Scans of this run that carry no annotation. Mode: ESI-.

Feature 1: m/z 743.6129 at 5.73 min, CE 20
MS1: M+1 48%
- S [> 50 %]: 255.2371 / 743.6165
- M [15–50 %]: 279.2321

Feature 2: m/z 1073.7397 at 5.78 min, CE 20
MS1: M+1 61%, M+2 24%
- S [> 50 %]: 367.3546 / 368.3450 / 379.1262 / 397.1386 / 1027.7239 / 1028.7177
- M [15–50 %]: 279.2281 / 659.3881 / 747.4765 / 765.5077

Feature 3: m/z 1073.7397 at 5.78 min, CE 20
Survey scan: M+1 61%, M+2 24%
- S [> 50 %]: 279.2270 / 367.3599 / 397.1356 / 1027.7253
- M [15–50 %]: 279.2427 / 368.3599 / 415.1491 / 747.4965 / 765.5054 / 1028.7108

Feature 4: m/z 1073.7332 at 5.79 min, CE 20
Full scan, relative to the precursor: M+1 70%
- S [> 50 %]: 279.2325 / 367.3576 / 397.1236 / 1027.7460
- M [15–50 %]: 379.1135 / 398.1439 / 679.3974 / 747.5064 / 748.4990 / 1028.7303

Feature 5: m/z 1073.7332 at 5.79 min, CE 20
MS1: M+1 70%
- S [> 50 %]: 367.3552
- M [15–50 %]: 279.2321 / 379.1138 / 379.1343 / 397.1374 / 747.4991 / 1027.7404 / 1028.7466
- W [≤ 15 %]: 660.3952 / 765.4822

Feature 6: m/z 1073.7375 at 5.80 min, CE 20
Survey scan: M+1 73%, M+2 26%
- S [> 50 %]: 279.1982 / 279.2364 / 367.3627 / 747.5037 / 1027.7448
- M [15–50 %]: 280.2350 / 368.3596 / 379.1429 / 397.1454 / 1028.7345

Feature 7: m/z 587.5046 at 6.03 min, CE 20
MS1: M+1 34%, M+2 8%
- S [> 50 %]: 125.0262 / 587.4970
- M [15–50 %]: 502.4979 / 543.5205
- W [≤ 15 %]: 126.0246 / 477.4896 / 503.4774 / 521.5099 / 544.5006 / 544.5349

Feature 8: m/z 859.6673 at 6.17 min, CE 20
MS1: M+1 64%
- S [> 50 %]: 859.6664
- M [15–50 %]: 256.2293

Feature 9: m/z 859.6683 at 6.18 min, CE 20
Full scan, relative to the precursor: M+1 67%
- S [> 50 %]: 859.6747
- M [15–50 %]: 255.2287

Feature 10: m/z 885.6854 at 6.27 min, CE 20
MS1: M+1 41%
- S [> 50 %]: 885.6888
- M [15–50 %]: 285.8229 / 535.2189 / 792.4526 / 826.6359 / 850.9107

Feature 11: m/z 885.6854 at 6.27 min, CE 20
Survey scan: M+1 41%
- S [> 50 %]: 279.2453 / 819.4642 / 843.5704
- M [15–50 %]: 165.0285 / 798.5936

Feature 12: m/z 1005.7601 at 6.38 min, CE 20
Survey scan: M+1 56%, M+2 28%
- S [> 50 %]: 1005.7651
- M [15–50 %]: 255.2332
- W [≤ 15 %]: 157.0106 / 175.0149 / 256.2342 / 256.2507 / 279.2296 / 743.5272 / 749.5259 / 750.5345

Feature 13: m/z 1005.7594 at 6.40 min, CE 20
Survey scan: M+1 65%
- S [> 50 %]: 1005.7588
- M [15–50 %]: 255.2331
- W [≤ 15 %]: 157.0152 / 256.2354 / 279.2282 / 279.2414 / 487.2934 / 743.5417 / 749.5121 / 750.5353

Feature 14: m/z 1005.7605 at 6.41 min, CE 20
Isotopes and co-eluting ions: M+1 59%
- S [> 50 %]: 1005.7642
- M [15–50 %]: 255.2331
- W [≤ 15 %]: 256.2327 / 279.2235 / 279.2385 / 280.2434 / 743.5289 / 749.5181 / 750.5187 / 767.5173

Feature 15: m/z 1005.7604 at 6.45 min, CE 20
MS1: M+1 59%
- S [> 50 %]: 1005.7558
- M [15–50 %]: 255.2299
- W [≤ 15 %]: 157.0179 / 256.2391 / 279.2341 / 743.5148 / 744.5269 / 749.5283 / 750.5435 / 767.5210

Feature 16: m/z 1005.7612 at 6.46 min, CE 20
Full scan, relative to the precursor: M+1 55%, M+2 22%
- S [> 50 %]: 1005.7677
- M [15–50 %]: 255.2327
- W [≤ 15 %]: 256.2362 / 279.2312 / 280.2345 / 744.5078 / 749.5475 / 750.5389 / 751.5224 / 767.5286

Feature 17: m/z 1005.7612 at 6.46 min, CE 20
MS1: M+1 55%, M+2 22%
- S [> 50 %]: 1005.7665
- M [15–50 %]: 255.2364
- W [≤ 15 %]: 157.0133 / 256.2365 / 279.2303 / 487.3043 / 743.5244 / 749.5275 / 750.4761 / 750.5259

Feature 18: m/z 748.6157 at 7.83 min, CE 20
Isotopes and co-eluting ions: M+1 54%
- S [> 50 %]: 748.6203
- M [15–50 %]: 149.0637
- W [≤ 15 %]: 136.0499 / 188.0851 / 203.1056 / 204.1256 / 256.1498 / 257.1486 / 272.1661 / 339.2370

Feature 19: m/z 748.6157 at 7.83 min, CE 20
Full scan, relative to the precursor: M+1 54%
- S [> 50 %]: 748.6241
- W [≤ 15 %]: 122.0328 / 149.0457 / 149.0690 / 188.0690 / 188.0829 / 202.0924 / 271.1666 / 272.1797 / 339.2418

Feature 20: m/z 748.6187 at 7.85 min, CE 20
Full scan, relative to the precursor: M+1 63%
- S [> 50 %]: 748.6156
- W [≤ 15 %]: 149.0564 / 149.0692 / 188.0933 / 202.1025 / 203.1107 / 271.1776 / 339.2494 / 392.2879 / 543.4063

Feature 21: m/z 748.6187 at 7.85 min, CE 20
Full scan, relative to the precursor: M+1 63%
- S [> 50 %]: 748.6179
- W [≤ 15 %]: 149.0526 / 149.0662 / 188.0862 / 256.1483 / 271.1544 / 271.1765 / 339.2245 / 408.6820 / 475.3730

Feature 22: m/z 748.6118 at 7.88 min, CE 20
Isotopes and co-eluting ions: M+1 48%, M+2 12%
- S [> 50 %]: 748.6192
- M [15–50 %]: 149.0586
- W [≤ 15 %]: 163.0737 / 185.1472 / 188.0804 / 203.1105 / 245.1436 / 256.1502 / 271.1648 / 339.2379

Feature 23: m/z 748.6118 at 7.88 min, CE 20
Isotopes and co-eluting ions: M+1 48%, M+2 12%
- S [> 50 %]: 748.6208
- W [≤ 15 %]: 149.0634 / 188.0820 / 202.0959 / 202.2149 / 202.2576 / 256.1281 / 256.1508 / 271.1711 / 611.4985

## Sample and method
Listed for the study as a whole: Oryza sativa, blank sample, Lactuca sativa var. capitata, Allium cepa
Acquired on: Waters Xevo G2 Q-Tof
Run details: tissue: leaf, stem; growth med: soil (Bonsol II, promix and vermiculite); cultivar: Early income; organism: Lactuca sativa var. capitata
Data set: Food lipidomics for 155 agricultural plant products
